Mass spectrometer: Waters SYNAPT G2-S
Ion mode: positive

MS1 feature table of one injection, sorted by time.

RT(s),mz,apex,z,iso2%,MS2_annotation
631,784.5828,1.5e5,1,-,
631,831.5691,2.5e3,2,-,
636,834.5986,2.7e5,1,13,PC 40:6; C48H84NO8P [M+H]+
636,797.5139,5.8e3,1,19,
639,768.5877,4.9e3,1,-,
648,778.4761,2.7e3,1,-,
651,788.5191,7.8e3,1,-,
651,679.4667,2.6e3,-,-,
651,663.4933,2.5e3,-,-,
656,838.5561,9.9e3,1,16,
656,820.5462,4.3e3,1,-,
656,763.5056,3.7e3,-,-,
656,842.5298,2.7e3,-,-,
659,772.5422,6.2e3,1,23,
664,790.5567,2.3e4,1,-,C42H80NO10P [M+H]+
664,812.5382,1.4e4,1,-,C42H80NNaO10P+
664,828.5129,6.5e3,1,17,
664,742.5323,4.5e3,-,-,
664,312.3262,3.4e3,-,-,
664,782.5554,2.5e3,-,-,
664,359.2399,2.5e3,-,-,
664,756.5515,2.1e3,1,-,
668,826.5117,9.2e3,-,-,
668,818.5243,7.7e3,1,-,
668,814.5536,7.0e3,-,-,
668,834.4996,6.3e3,-,-,
668,848.5279,6.1e3,-,-,
668,840.5395,5.6e3,-,-,
668,804.4976,5.5e3,1,18,
668,802.5301,3.2e3,-,-,
668,836.5355,2.7e3,1,-,
668,816.5651,2.3e3,1,-,
668,229.1414,2.1e3,-,-,
671,782.4849,7.8e3,-,-,
671,794.5281,4.5e3,-,-,
676,828.5500,5.6e3,1,56,
676,829.5518,3.2e3,-,-,
676,796.5373,2.9e3,-,-,
679,170.0969,3.7e3,-,-,
679,217.1048,2.0e3,-,-,
684,794.5590,4.9e3,1,-,
684,823.5542,2.8e3,1,-,
684,822.5607,2.4e3,-,-,
684,844.5440,2.1e3,1,-,
684,738.5031,2.0e3,1,-,
688,746.5676,7.6e3,1,12,
688,778.5359,6.1e3,1,-,
688,810.5396,2.4e3,1,-,
688,705.4898,2.1e3,-,-,
692,772.5835,1.4e4,1,11,C43H83NO8P+
692,794.5661,5.1e3,1,-,
692,833.0784,2.3e3,-,-,
692,800.5170,2.3e3,1,-,
696,836.6131,1.6e4,1,12,
696,629.4535,2.9e3,-,-,
696,613.4800,2.8e3,-,-,
696,744.5871,2.2e3,1,-,
699,832.5801,6.9e4,1,-,
699,848.5542,2.9e4,1,-,
704,810.5986,1.9e5,1,13,PC 38:4; C46H84NO8P [M+H]+
704,708.5097,2.7e4,1,-,
704,826.5337,1.0e4,1,19,
704,701.4081,7.4e3,-,-,
704,664.4553,7.0e3,-,-,
708,804.5512,3.1e4,1,-,PC 38:7; C46H78NO8P [M+H]+
708,705.4828,1.1e4,1,19,
708,689.5101,9.7e3,-,-,
708,842.5042,4.9e3,1,22,
708,639.4972,3.2e3,-,-,
712,830.5666,3.3e4,1,-,
712,773.5089,3.0e3,1,20,
712,754.5357,2.4e3,1,-,
716,679.4691,6.7e3,-,-,
724,808.0728,2.5e3,-,-,
732,803.5452,2.5e3,-,-,
741,783.0656,2.9e3,1,17,
749,760.5829,3.0e5,1,10,PC 34:1; C42H82NO8P [M+H]+
749,798.5385,3.2e4,1,20,
752,780.5508,4.7e4,1,-,
752,802.5336,1.5e4,1,-,
752,818.5068,6.8e3,1,27,
752,772.5229,2.9e3,-,-,
752,723.4916,2.7e3,-,-,
752,795.5702,2.3e3,2,-,
764,730.5360,4.6e3,1,14,
764,846.5353,3.9e3,-,-,
792,124.0875,8.1e3,-,-,
792,128.1441,2.8e3,-,-,
797,103.9563,2.1e4,-,-,
797,144.9827,1.0e4,-,-,
797,105.9545,9.6e3,-,-,
797,146.9811,5.0e3,-,-,
797,170.0968,4.0e3,-,-,
801,845.5263,6.0e4,-,-,
801,809.0795,3.6e3,-,-,
801,229.1409,3.0e3,-,-,
806,786.5986,1.3e6,1,11,PC 36:2; C44H84NO8P [M+H]+
806,782.5662,1.2e6,1,11,PC 34:1; C42H82NO8P [M+Na]+
806,808.5805,1.2e6,1,15,
806,760.5831,1.0e6,1,10,PC 34:1; C42H82NO8P [M+H]+
806,806.5666,8.2e5,1,-,PC 38:6; C46H80NO8P [M+H]+
806,828.5491,3.9e5,1,-,
806,804.5490,3.2e5,1,-,
806,756.5512,2.4e5,1,17,C42H79NO8P+
806,824.5543,2.2e5,1,19,
806,764.5196,2.2e5,1,-,
806,830.5618,2.1e5,1,-,
806,792.5507,1.8e5,1,19,
806,768.5507,1.6e5,1,22,
806,790.5340,1.6e5,1,-,
806,798.5387,1.6e5,1,19,
806,766.5348,1.5e5,1,-,
806,812.6132,1.4e5,1,-,
806,734.5675,1.3e5,1,11,
806,832.5805,1.2e5,1,-,
806,716.5207,1.1e5,1,11,
806,834.5952,1.0e5,1,18,
806,814.5324,1.0e5,1,21,
806,738.5030,9.9e4,1,-,
806,740.5194,9.2e4,1,-,
806,788.5170,8.8e4,1,-,
806,778.5338,8.6e4,1,-,
806,742.5347,6.8e4,1,1,
806,762.5026,6.8e4,1,-,
806,780.5488,5.2e4,1,-,
806,812.5173,3.8e4,1,-,
806,575.5018,3.2e4,1,-,
806,623.5017,3.1e4,1,-,
806,744.5487,3.0e4,-,-,
806,627.5327,3.0e4,1,-,
806,184.0737,2.7e4,-,-,
806,651.5322,2.7e4,1,-,
806,802.4753,2.7e4,-,-,
806,625.5159,2.7e4,1,-,
806,794.5070,2.6e4,-,-,
806,703.5728,2.2e4,-,-,
806,599.5016,2.0e4,1,-,
806,802.5345,2.0e4,1,-,
806,787.6648,1.9e4,-,-,
806,754.4766,1.9e4,-,-,
806,601.5167,1.6e4,1,24,
806,771.4907,1.4e4,-,-,
806,773.5236,1.1e4,-,-,
806,649.5164,1.0e4,-,-,
806,730.5373,9.2e3,-,-,
806,818.5655,9.2e3,2,-,
806,815.6970,8.5e3,-,-,
806,754.5338,7.7e3,-,-,
806,785.4492,7.3e3,1,85,
806,761.4496,5.4e3,-,-,
806,800.4651,4.8e3,-,-,
806,781.4891,4.4e3,-,-,
806,797.5107,3.9e3,-,-,
806,796.5345,3.3e3,-,-,
806,831.0662,2.2e3,-,-,
810,735.4256,5.8e3,-,-,
810,341.3044,2.7e3,-,-,
813,141.9592,1.5e4,-,-,
813,335.1662,9.9e3,1,-,
813,337.1818,6.4e3,-,-,
813,108.9621,4.9e3,-,-,
813,519.1582,4.1e3,-,-,
813,109.9698,3.4e3,-,-,
813,193.9305,2.6e3,-,-,
813,115.9799,2.4e3,-,-,
818,113.9643,8.0e4,1,-,
818,111.9688,4.4e3,-,-,
822,241.8841,1.2e4,-,-,
822,213.8890,9.2e3,1,27,
822,184.8852,3.9e3,-,-,
822,156.8909,3.1e3,-,-,
822,239.8883,2.1e3,-,-,
827,131.9306,1.1e4,-,-,
827,133.9282,4.6e3,-,-,
835,137.9881,3.1e4,1,-,
835,258.8861,2.9e3,-,-,
835,217.8601,2.5e3,-,-,
835,172.9775,2.5e3,-,-,
839,158.9620,5.5e3,-,-,
839,303.8836,2.2e3,-,-,
842,275.8889,3.1e3,1,-,
842,234.8625,2.7e3,-,-,
847,262.8573,4.6e3,1,-,
855,411.7556,2.9e3,-,-,
